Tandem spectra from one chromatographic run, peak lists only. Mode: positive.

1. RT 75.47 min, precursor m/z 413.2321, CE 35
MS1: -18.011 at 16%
169.8191	100
209.1304	80
221.0216	99
238.9498	78
241.2513	111
245.1099	182
255.2218	128
257.0818	73
279.3089	232
283.1689	136
297.2529	260
303.2216	68
312.3286	343
319.3626	91
323.2495	102
353.3167	115
395.0706	999
396.0384	85

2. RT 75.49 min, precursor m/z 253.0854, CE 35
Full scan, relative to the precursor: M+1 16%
128.8933	93
150.9911	999
165.1055	77
167.0237	75
175.1846	63
180.0407	60
189.1596	82
193.1614	54
197.0276	63
199.2014	88
207.2503	53
211.1778	196
216.9275	52
223.0831	87
225.1681	156
235.0861	728
238.1348	136
251.2053	44

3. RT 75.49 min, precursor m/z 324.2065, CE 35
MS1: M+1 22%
268.2606	999

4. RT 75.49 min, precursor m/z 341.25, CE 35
137.0629	36
146.9895	29
161.0644	35
168.9619	32
172.9677	23
183.1052	30
203.1768	28
211.2466	35
235.2228	31
239.2322	86
299.3661	51
323.3347	999

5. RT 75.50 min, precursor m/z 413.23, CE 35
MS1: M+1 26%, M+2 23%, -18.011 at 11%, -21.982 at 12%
251.1296	384
254.1638	162
255.2276	169
257.2377	329
261.8456	161
263.0586	159
265.2169	201
269.1605	223
271.2383	416
285.2684	268
297.1997	307
303.2630	136
319.3082	280
325.3309	195
327.2469	221
367.0004	193
377.2474	198
395.4333	999

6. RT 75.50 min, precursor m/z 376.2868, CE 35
171.2124	65
179.0132	70
225.0583	122
245.1985	167
260.1151	81
264.3222	88
281.1204	85
285.2176	113
295.2937	89
322.0661	85
326.6716	205
335.3026	187
341.1378	999
345.1757	73
348.1146	245
358.1332	827
359.0416	564
369.6782	98

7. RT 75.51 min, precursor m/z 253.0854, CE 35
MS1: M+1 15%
99.1366	57
119.0029	30
150.9192	999
151.9105	146
153.0599	84
163.9964	41
164.9299	37
170.9143	46
184.1112	101
186.0732	53
193.0596	55
195.0989	95
207.1846	44
217.1937	454
225.0116	226
235.1183	586
237.9350	255
239.2292	28

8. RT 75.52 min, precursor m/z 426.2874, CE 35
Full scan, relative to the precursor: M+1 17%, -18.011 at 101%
199.2283	158
201.0505	129
203.0385	114
225.9169	144
237.2330	232
258.0092	388
275.1290	470
350.9531	310
377.1758	809
380.0312	159
380.8424	217
382.3891	159
390.0109	766
407.7776	266
409.2708	999

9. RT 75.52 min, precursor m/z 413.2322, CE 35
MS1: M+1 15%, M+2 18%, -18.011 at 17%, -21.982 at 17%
227.0041	170
241.0798	188
257.0656	253
261.9014	198
265.1114	345
271.2866	278
283.3053	194
297.2398	251
299.1551	213
301.2135	204
311.1634	306
319.2932	562
325.0773	278
339.2702	291
340.8449	187
377.2362	210
395.2500	999
396.0225	193

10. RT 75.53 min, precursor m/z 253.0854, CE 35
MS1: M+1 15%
103.0199	38
104.0569	37
107.0540	36
123.0949	49
128.9998	127
129.9393	36
150.9989	999
151.9998	306
168.0915	85
200.2581	37
208.1132	53
217.0790	51
232.2575	46
235.2591	143
236.1745	254
238.0371	216
239.1628	159
245.0827	126

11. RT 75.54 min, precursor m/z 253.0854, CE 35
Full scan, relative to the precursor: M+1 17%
97.0317	34
129.0300	64
150.9797	999
154.1878	35
160.8729	47
165.0605	54
167.1764	35
183.1128	35
191.0665	70
193.2222	35
197.0052	76
208.9995	55
211.1672	127
217.2115	171
225.2236	192
235.2176	536
238.0268	131
239.0166	34

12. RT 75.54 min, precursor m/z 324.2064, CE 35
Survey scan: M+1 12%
184.2311	26
212.1244	35
268.2283	999

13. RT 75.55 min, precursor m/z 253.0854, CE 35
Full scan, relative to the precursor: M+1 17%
128.9928	168
151.0107	999
151.9170	397
160.1800	90
161.0384	126
176.0415	162
179.1524	116
190.1657	104
196.8966	124
197.9663	114
211.1798	119
213.0704	151
225.1893	230
235.2498	489
236.1940	987
238.0588	321
239.0825	273
245.1752	140

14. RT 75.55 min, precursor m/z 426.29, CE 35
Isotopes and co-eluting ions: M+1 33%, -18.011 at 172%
161.0471	65
200.1182	209
217.7659	74
238.1270	76
281.2012	81
324.3722	147
335.3170	144
356.8906	120
357.6833	51
359.1884	37
366.3114	44
384.9565	33
390.2638	101
395.0078	81
408.2573	999
409.3235	108

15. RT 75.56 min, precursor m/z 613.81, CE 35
207.0518	197
251.1813	350
298.7101	316
305.1548	185
331.1159	443
350.2734	106
395.2587	651
448.5049	365
460.4364	396
481.3716	188
482.4207	225
502.5211	336
552.3660	257
554.1843	106
555.4550	273
563.2233	448
595.5416	999
596.6144	460

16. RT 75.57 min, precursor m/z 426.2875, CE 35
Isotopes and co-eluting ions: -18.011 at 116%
219.1017	92
255.0027	159
339.3441	85
353.8478	73
357.2955	177
364.4083	173
374.4622	85
380.2151	169
385.0433	141
390.1775	189
391.0520	82
392.7500	145
395.1991	143
398.0715	87
407.0609	116
408.2265	999
411.4135	95
413.0558	98

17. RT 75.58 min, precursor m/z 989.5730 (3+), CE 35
960.3094	243
1880.0583	90
1888.8678	154
1909.4440	465
1927.6056	234
1929.1228	177
1937.2307	201
1951.3357	635
1958.6368	338
1971.8121	453
1976.2828	138
1979.8751	208
1980.5219	630
1985.0875	112
1986.1168	124
1987.7898	999
1996.0764	428
1998.9211	390

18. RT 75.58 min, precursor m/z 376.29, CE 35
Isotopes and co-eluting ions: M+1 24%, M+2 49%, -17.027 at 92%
184.8821	280
262.0516	98
297.2325	143
303.1396	209
313.8090	735
330.2070	999
358.1240	721
358.8944	562

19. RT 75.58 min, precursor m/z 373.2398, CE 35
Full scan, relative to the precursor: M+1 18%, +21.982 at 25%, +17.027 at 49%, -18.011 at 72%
154.9567	66
159.0592	172
173.1242	133
197.1425	141
199.0749	56
211.1850	170
221.9844	61
229.1536	281
249.1768	97
257.1133	78
267.1881	79
279.1938	314
281.2028	264
283.3346	118
311.3552	66
313.7700	101
337.2655	283
355.3336	999

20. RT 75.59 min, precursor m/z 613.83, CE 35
331.2212	296
343.2615	273
381.2527	559
423.2642	363
433.2235	329
443.3393	299
451.3232	248
468.4259	283
489.9853	640
512.4319	306
523.1317	279
559.3351	238
567.1288	849
569.3913	250
582.3278	466
595.5930	999
596.4061	663
597.3641	309

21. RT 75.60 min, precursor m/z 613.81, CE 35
253.2240	250
267.0869	333
271.2321	437
369.2271	365
420.3788	189
429.4426	289
433.3067	981
442.2900	384
443.2866	501
487.2777	586
511.4540	200
533.7986	264
546.3185	161
570.6740	539
585.6074	792
591.4470	999
595.4236	819
596.4440	676

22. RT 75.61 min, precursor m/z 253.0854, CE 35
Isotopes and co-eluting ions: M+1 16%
80.9688	68
104.0390	55
106.0853	138
127.0340	91
146.0682	44
151.1240	457
152.0593	999
166.1960	46
171.0923	69
180.0920	173
184.1912	255
208.1882	88
210.8792	138
217.1427	85
218.1819	172
236.1571	242
239.2100	93
244.9927	319

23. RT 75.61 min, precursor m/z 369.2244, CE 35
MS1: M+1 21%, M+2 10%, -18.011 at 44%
136.8294	110
151.0716	108
178.9615	163
193.1942	85
196.9869	194
206.9243	226
225.2202	320
253.1823	190
267.2300	262
281.0718	556
295.2685	253
308.0776	93
309.3192	170
323.1816	215
327.2855	101
335.3329	130
341.2443	101
351.2126	999

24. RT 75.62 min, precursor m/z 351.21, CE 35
162.9518	56
207.1842	197
209.0149	90
221.0651	96
235.1195	83
249.0190	60
263.0724	175
277.3270	230
279.3117	86
285.2744	61
289.2117	64
291.2353	252
293.3127	55
301.9995	74
305.1408	145
315.0854	176
318.1797	57
333.0067	999

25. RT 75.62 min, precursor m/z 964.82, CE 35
429.2878	213
447.4454	341
694.2067	256
712.7823	367
793.0340	301
851.1739	148
873.2307	759
947.1226	999

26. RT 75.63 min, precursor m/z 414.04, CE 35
171.8721	86
227.2479	81
241.0811	99
251.1984	92
256.7944	88
269.1821	107
271.2577	172
294.0281	270
297.2360	143
310.3503	79
319.1588	182
320.3284	172
324.0676	910
336.3243	112
340.2642	87
377.3838	312
395.3086	999
396.2882	543

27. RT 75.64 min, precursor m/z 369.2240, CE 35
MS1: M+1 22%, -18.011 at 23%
193.2453	258
207.1176	213
209.1509	285
221.1417	317
225.0264	195
235.1827	118
236.9685	142
241.1405	144
253.1887	142
255.3010	100
267.1599	462
281.0863	688
296.9734	193
308.7888	159
323.2592	156
335.2861	184
351.1348	999
360.1184	152

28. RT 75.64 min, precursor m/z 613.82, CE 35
292.9766	842
353.2459	405
362.3323	999
516.4005	388
524.4379	777
553.8024	543
567.4335	295
572.2867	975
577.9958	270

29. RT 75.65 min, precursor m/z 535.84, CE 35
359.2547	40
398.2683	40
401.9191	36
403.2895	45
409.2697	25
449.3527	108
455.9310	28
459.3837	38
461.3968	45
482.3539	115
482.9760	30
490.4108	28
500.4649	221
505.4107	59
511.3154	145
518.4925	999
521.0377	37
527.7093	58

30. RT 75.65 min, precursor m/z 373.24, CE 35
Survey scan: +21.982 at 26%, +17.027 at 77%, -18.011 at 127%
126.9880	68
132.9049	39
155.8603	53
214.9420	51
269.1528	188
282.3170	222
283.3054	419
287.2559	64
299.1727	101
309.2377	68
322.6774	103
328.2958	91
332.1150	47
342.1986	55
345.9985	75
355.1702	999
355.9004	51
363.8518	100

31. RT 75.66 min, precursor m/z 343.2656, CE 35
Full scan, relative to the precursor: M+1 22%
307.1981	67
325.2466	999

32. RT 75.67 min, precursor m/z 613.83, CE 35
293.1866	306
295.2534	280
316.3901	610
323.3881	869
329.2798	292
357.8442	556
380.8782	431
418.2917	646
434.3909	281
441.1273	468
442.3231	500
468.3268	562
493.4712	782
539.4144	679
584.9307	282
586.0567	208
595.2822	999
596.3521	532

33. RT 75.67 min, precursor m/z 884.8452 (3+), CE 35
1859.1711	151
1889.9558	883
1897.1302	89
1903.5621	106
1920.3538	502
1924.1888	122
1931.9412	531
1945.2874	475
1953.2623	128
1959.0021	366
1961.0248	863
1963.0721	756
1972.9369	356
1984.1305	227
1986.5685	366
1991.3889	999
1996.4240	293
1998.8627	95

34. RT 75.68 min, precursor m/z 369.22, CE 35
136.8672	405
167.0762	174
179.2280	253
249.2694	350
250.2053	189
255.1552	141
263.1791	164
267.0554	999
281.2322	640
283.2572	350
291.2390	327
295.2254	844
297.1016	185
323.2960	426
331.2363	159
333.1785	234
347.3615	195
352.2586	159

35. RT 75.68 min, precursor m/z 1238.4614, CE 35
1891.1256	143
1919.6852	143
1931.1110	175
1947.8243	150
1956.2235	148
1959.3331	279
1960.8121	999
1962.8812	179
1966.5326	153
1971.9005	220
1974.6907	181
1988.9519	810
1991.6395	180
1993.1653	549
1994.8889	164
1996.8585	475
1998.5673	192
1999.2747	193

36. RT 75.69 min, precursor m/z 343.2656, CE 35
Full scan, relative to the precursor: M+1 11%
307.3220	33
325.2867	999

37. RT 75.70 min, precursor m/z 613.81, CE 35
325.3958	563
358.3420	117
411.4559	162
431.2396	208
539.3030	256
543.6130	385
578.3168	490
587.0420	999
595.0956	469
595.7177	290
596.5344	460

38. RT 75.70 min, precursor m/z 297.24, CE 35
109.1114	36
161.1451	29
165.0520	37
184.9584	26
197.1107	144
207.1881	33
208.0076	26
211.2467	44
221.2182	24
239.1990	131
243.1119	158
279.1269	999
279.8619	22

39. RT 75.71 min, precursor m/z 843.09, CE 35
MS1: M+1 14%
651.9361	853
652.6481	758
680.2477	780
824.6335	765
825.6033	999

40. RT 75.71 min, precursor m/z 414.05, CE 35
185.1118	149
212.7897	115
241.7311	154
243.1095	184
250.1669	143
251.2466	177
257.1127	278
271.2911	182
283.2314	171
285.2766	142
297.2698	210
299.2476	126
306.2196	125
324.1345	709
340.8345	165
355.1578	177
395.4119	999
396.3299	498

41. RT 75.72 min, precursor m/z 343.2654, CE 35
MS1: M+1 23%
307.1652	27
325.2432	999

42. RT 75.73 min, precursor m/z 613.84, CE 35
218.8202	187
302.9355	368
321.1409	191
352.7878	241
365.3221	649
411.2413	999
417.0267	489
425.3205	510
472.1007	489
476.1326	366
497.9444	420
516.6921	421
540.8376	344
567.0484	312
567.9042	454
581.4393	531
595.1365	146
597.4990	218

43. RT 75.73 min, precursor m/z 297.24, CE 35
109.0359	34
123.0845	29
196.8746	37
221.1822	21
233.0648	56
239.1397	104
245.1241	30
251.1740	87
261.0186	79
279.2149	999
287.8602	25
288.7398	27

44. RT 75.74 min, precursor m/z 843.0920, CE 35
399.0058	245
423.2698	350
471.5711	164
623.3728	999
628.1863	285
631.8871	593
645.1038	233
652.4504	175
662.0233	233
706.1104	77
824.1694	280
825.5757	242

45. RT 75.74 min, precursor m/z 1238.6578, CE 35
1881.1238	213
1923.7330	86
1932.1378	209
1950.1932	113
1953.7484	85
1965.1627	297
1967.1532	58
1973.0157	110
1974.6501	999
1975.7867	294
1977.2068	127
1977.8800	119
1981.9490	83
1986.1619	143
1986.9871	85
1989.1691	839
1997.2252	137
1999.3683	189

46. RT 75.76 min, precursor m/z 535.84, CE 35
339.2449	41
373.2481	60
384.8505	71
388.2745	41
403.3856	36
426.9168	51
452.4597	98
474.7781	36
482.2679	122
486.9858	66
489.4028	58
500.3838	382
508.4539	34
513.6534	37
517.3914	100
518.5716	999
526.3446	42
527.7355	100

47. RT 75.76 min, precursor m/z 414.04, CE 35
197.8363	57
220.1389	63
227.1216	51
241.0859	102
243.0930	74
257.2422	108
265.2741	82
271.1907	58
283.2729	96
293.9838	202
319.2129	119
324.0374	999
325.2711	59
341.2064	92
367.1834	76
377.2600	107
395.3671	545
396.2710	176

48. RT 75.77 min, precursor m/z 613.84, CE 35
352.5527	350
443.0502	999
468.1968	241
500.9688	140

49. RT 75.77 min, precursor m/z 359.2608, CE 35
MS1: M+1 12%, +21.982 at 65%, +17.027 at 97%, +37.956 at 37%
261.2156	33
265.1316	68
268.9370	116
299.0521	39
315.1600	27
323.4011	61
341.3189	999

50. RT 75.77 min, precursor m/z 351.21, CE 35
192.2247	30
197.2415	37
209.1458	46
220.8977	64
235.1360	163
237.1749	115
247.1660	39
249.1626	75
251.1119	37
263.1800	186
265.1703	67
277.2154	106
279.1967	39
291.2627	269
292.2836	60
293.1119	108
305.0745	40
333.0825	999

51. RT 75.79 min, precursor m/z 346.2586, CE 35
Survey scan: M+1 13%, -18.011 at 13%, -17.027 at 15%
105.0550	90
123.0057	56
139.0603	95
159.1665	55
184.8746	95
193.0544	71
221.1995	94
225.0992	101
239.1717	99
257.1634	196
275.2987	188
293.1516	277
296.0359	80
314.9294	68
318.0573	74
328.1644	999
329.2182	168
331.4111	54

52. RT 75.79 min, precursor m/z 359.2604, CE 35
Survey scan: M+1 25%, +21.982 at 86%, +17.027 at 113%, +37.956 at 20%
135.1752	23
192.1017	34
199.0290	47
201.0652	25
204.9670	99
225.2127	33
236.8885	73
247.1517	46
251.1131	72
271.1753	25
301.2339	22
304.2317	63
310.3625	32
323.2405	53
341.1912	999
344.3253	23

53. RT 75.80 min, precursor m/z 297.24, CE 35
121.1058	21
160.8519	31
169.0712	53
183.0786	106
197.0323	51
203.1023	21
211.1615	37
219.1622	35
225.0635	45
233.1602	37
239.2883	49
261.2227	96
279.2004	999
288.0925	97

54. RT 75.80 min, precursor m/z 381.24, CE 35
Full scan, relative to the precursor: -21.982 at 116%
207.2333	31
261.1599	114
283.0828	90
291.0855	178
295.0191	41
321.3100	34
335.1130	84
363.2895	999
364.3558	86

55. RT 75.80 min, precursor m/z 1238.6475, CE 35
1756.8231	76
1889.7853	83
1913.1703	73
1915.5333	124
1922.6946	53
1927.4884	187
1939.8754	116
1949.4430	155
1950.8944	97
1957.0168	49
1958.1097	329
1968.2189	43
1973.1428	406
1974.8602	67
1985.2424	999
1986.4032	266
1993.7799	46
1999.9974	212

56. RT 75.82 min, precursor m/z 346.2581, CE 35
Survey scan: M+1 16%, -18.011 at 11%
122.8661	86
160.9701	74
182.9009	81
196.9196	94
216.1221	91
235.2070	88
247.2084	98
251.1358	97
253.2295	152
255.2370	161
275.2118	280
286.1054	71
293.2828	309
296.9707	174
298.3525	608
311.3683	70
328.3028	999
329.2889	291

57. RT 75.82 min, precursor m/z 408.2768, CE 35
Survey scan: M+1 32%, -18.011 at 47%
122.9675	213
169.1502	433
175.1521	64
200.9252	86
213.0357	228
240.2449	80
255.0878	194
319.3368	105
327.1118	404
337.6731	95
355.3465	207
362.1539	204
372.3510	140
390.8355	999

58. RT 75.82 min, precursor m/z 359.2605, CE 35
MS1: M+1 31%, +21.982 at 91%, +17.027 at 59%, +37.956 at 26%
236.9909	27
269.2821	58
271.1758	24
289.1891	23
309.2769	45
315.2679	21
323.2155	94
328.1813	40
341.2185	999

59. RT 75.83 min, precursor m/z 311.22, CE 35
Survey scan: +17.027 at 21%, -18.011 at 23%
109.0102	31
125.0900	59
162.9102	21
185.0047	30
196.9887	24
219.2784	31
221.2628	39
251.1085	74
252.9978	36
267.0157	31
275.2579	116
293.2508	999

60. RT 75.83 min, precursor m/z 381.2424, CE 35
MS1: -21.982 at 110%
138.9732	39
235.1737	94
260.9711	25
277.1078	43
279.1003	33
282.0112	138
296.0724	46
297.1586	78
335.2923	146
337.1459	221
340.0968	51
345.2578	36
363.3286	999

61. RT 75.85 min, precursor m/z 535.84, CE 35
232.9031	202
246.8359	163
270.0336	299
312.0778	117
343.3950	63
357.3871	69
362.7845	158
370.9380	360
398.7169	255
428.3766	141
452.3784	92
474.9449	401
479.5057	202
487.3724	999
499.2040	79
500.6087	465
517.9835	619
520.7596	112

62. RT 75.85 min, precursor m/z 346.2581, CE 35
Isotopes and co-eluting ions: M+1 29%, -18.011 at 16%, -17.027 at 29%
108.9829	77
122.0417	81
130.9978	58
137.1319	172
167.1625	55
184.9566	57
211.0061	62
213.0522	109
218.8182	110
220.9983	96
222.9958	101
225.2653	55
253.1462	60
255.1591	81
275.3438	270
297.3432	56
328.2692	999
331.2195	80

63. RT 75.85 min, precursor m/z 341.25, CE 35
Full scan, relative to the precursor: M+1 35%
178.8234	42
189.0509	32
203.0481	69
231.1967	28
252.9528	25
260.1661	42
281.0912	29
295.1590	28
299.1693	45
323.3299	999

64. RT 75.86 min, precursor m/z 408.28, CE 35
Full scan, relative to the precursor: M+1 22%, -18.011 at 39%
160.9586	65
213.1477	100
223.9746	134
226.9619	114
234.8864	91
246.1879	65
265.1985	173
285.2614	115
287.1102	155
318.9850	517
337.2272	173
347.9697	131
355.1225	352
373.2487	130
378.7010	82
387.3057	364
390.3462	999
391.3424	170

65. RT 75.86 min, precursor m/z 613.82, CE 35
250.1576	619
287.3240	286
298.9711	218
405.3182	612
447.2321	273
448.9259	285
454.0772	242
487.4733	493
488.4664	190
489.1439	319
492.5179	348
536.0400	391
541.8912	436
553.9285	380
571.4453	360
578.7768	247
594.9955	261
596.3999	999

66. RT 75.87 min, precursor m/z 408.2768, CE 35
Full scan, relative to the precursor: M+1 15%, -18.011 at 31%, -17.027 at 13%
171.2134	131
250.0079	75
265.2892	103
271.1690	156
318.0352	70
323.1709	207
333.9200	120
337.2836	120
349.1319	131
351.2665	101
355.1529	349
359.0149	94
362.3436	273
372.4252	232
388.0747	129
390.1014	999
391.2337	766
398.6539	111

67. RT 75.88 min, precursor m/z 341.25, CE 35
216.9940	34
247.3101	33
250.9718	23
323.2787	999

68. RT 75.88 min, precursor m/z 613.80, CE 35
433.7394	995
570.3647	496
595.5720	999
596.2397	485

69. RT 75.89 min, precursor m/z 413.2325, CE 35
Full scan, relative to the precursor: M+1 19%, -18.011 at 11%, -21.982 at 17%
225.7595	126
227.2284	109
235.2059	111
241.0462	83
243.1278	154
254.9654	92
265.3234	237
269.1298	103
271.2308	149
279.2583	199
283.1937	269
291.3429	87
312.0612	92
319.2301	148
359.4168	83
395.2923	999
396.0990	123
399.7221	120

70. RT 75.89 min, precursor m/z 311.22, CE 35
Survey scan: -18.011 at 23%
183.1310	30
185.0625	124
195.0737	47
197.2095	21
224.9040	25
229.2084	20
239.2284	23
266.9166	27
270.2197	102
275.3197	82
281.1844	25
293.2803	999

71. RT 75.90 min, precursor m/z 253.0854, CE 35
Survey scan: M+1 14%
106.9764	316
114.9994	122
129.1355	106
151.0562	984
151.8680	272
162.8850	228
183.1170	54
206.7677	111
217.0222	538
223.2371	115
225.2426	175
225.9870	43
235.2086	999
238.1810	623

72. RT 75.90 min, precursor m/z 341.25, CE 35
120.9613	29
142.9621	32
161.0216	21
186.9777	23
247.2211	58
283.3456	21
305.3217	86
323.3392	999

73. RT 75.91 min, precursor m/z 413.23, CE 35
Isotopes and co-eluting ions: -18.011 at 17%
171.1167	59
221.0388	116
240.0052	67
241.1588	213
251.2777	102
265.3027	207
269.2441	104
287.1537	59
291.2698	73
296.0583	67
297.0760	40
299.1956	71
309.3567	120
312.2977	80
353.1179	91
376.9871	152
379.4364	49
395.2829	999

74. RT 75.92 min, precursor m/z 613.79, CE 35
306.0594	99
331.1677	369
355.9675	141
360.2799	199
373.4435	381
424.3862	88
440.1004	341
475.9359	117
509.1348	314
545.7818	228
569.2239	240
571.0037	411
574.8530	465
578.4745	161
586.1163	415
594.8758	999
596.2266	625

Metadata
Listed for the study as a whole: food metagenome, blank sample
Acquired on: LTQ-FT (Thermo Fisher Scientific)
This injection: organism: food metagenome; food: Honey
Dataset: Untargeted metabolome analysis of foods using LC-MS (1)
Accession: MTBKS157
